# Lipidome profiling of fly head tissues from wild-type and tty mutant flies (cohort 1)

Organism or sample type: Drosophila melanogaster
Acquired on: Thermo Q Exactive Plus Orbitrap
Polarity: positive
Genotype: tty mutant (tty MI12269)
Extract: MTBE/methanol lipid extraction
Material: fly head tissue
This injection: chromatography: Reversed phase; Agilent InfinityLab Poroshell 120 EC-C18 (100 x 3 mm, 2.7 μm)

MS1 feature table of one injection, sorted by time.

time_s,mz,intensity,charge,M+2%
751,416.243,6.4e4,-,-
751,352.357,4.7e5,-,-
751,696.400,3.5e5,1,-
751,770.502,2.1e5,-,-
751,899.504,1.6e5,-,-
751,710.518,1.3e5,1,-
751,686.182,9.5e4,-,-
751,798.527,8.6e4,-,-
751,859.580,8.1e4,-,-
751,649.463,5.7e4,-,-
751,617.481,4.9e4,-,-
752,736.435,3.0e5,2,-
752,778.559,1.1e5,-,-
752,417.377,9.3e4,-,-
752,444.274,8.4e4,-,-
752,473.439,6.5e4,-,-
752,572.554,5.8e4,-,-
752,922.582,5.3e4,-,-
752,426.394,5.1e4,-,-
752,442.389,5.0e4,-,-
752,569.541,4.9e4,-,-
752,339.289,4.7e4,-,-
752,760.590,3.5e5,1,-
752,626.216,2.4e5,1,-
752,831.557,2.0e5,-,-
752,755.556,1.5e5,-,-
753,670.525,3.9e5,1,-
753,498.415,2.9e5,-,-
753,696.902,2.6e5,2,-
753,788.508,1.8e5,-,-
753,737.439,1.5e5,-,-
753,393.372,1.4e5,-,-
753,648.460,1.2e5,-,-
753,752.543,1.2e5,1,-
753,402.394,8.6e4,-,-
753,566.913,8.6e4,-,-
753,354.285,6.2e4,-,-
753,742.561,2.3e5,-,-
753,868.582,1.3e5,-,-
753,371.352,8.9e4,-,-
753,356.352,5.9e4,-,-
754,594.860,8.7e4,-,-
754,318.191,8.7e4,-,-
754,905.512,6.1e4,-,-
754,434.882,1.0e5,-,-
754,379.393,8.9e4,-,-
754,785.474,7.5e4,-,-
754,400.254,5.3e4,-,-
754,450.333,4.9e4,-,-
755,552.507,2.8e5,-,-
755,818.590,1.4e5,1,-
755,789.574,1.1e5,-,-
755,499.419,9.8e4,-,-
755,798.564,8.8e4,-,-
755,756.559,7.6e4,-,-
755,337.273,6.1e4,-,-
755,865.540,5.2e4,-,-
755,621.497,4.8e4,-,-
755,437.346,4.6e4,-,-
755,828.560,4.6e5,1,-
755,811.533,4.3e5,-,-
755,571.551,2.5e5,-,-
755,714.507,2.3e5,-,-
755,675.523,1.3e5,-,-
755,856.569,1.2e5,1,-
755,871.530,7.6e4,-,-
755,800.520,6.3e4,-,-
755,628.213,6.1e4,-,-
755,563.916,5.6e4,-,-
756,849.549,2.9e5,-,-
756,795.514,2.4e5,1,-
756,700.489,1.9e5,-,-
756,750.504,1.4e5,1,-
756,393.334,1.4e5,-,-
756,748.547,1.1e5,-,-
756,553.510,8.1e4,-,-
756,811.489,5.6e4,-,-
757,644.402,1.6e5,-,-
757,681.516,1.5e5,-,-
757,864.536,1.1e5,-,-
757,399.178,6.3e4,-,-
757,310.310,4.7e4,-,-
757,816.556,4.7e4,-,-
757,523.601,2.9e5,1,-
757,655.478,2.6e5,-,-
757,492.478,2.0e5,1,-
757,486.415,2.0e5,1,-
757,408.311,1.6e5,-,-
757,416.410,1.4e5,1,-
757,794.722,1.2e5,1,-
757,331.284,1.1e5,-,-
757,635.900,1.1e5,-,-
757,363.228,9.9e4,-,-
757,595.566,9.3e4,-,-
757,518.422,8.6e4,-,-
757,737.942,7.5e4,-,-
757,887.648,6.9e4,-,-
757,665.495,6.1e4,-,-
758,589.519,4.4e5,1,-
758,479.371,3.8e5,-,-
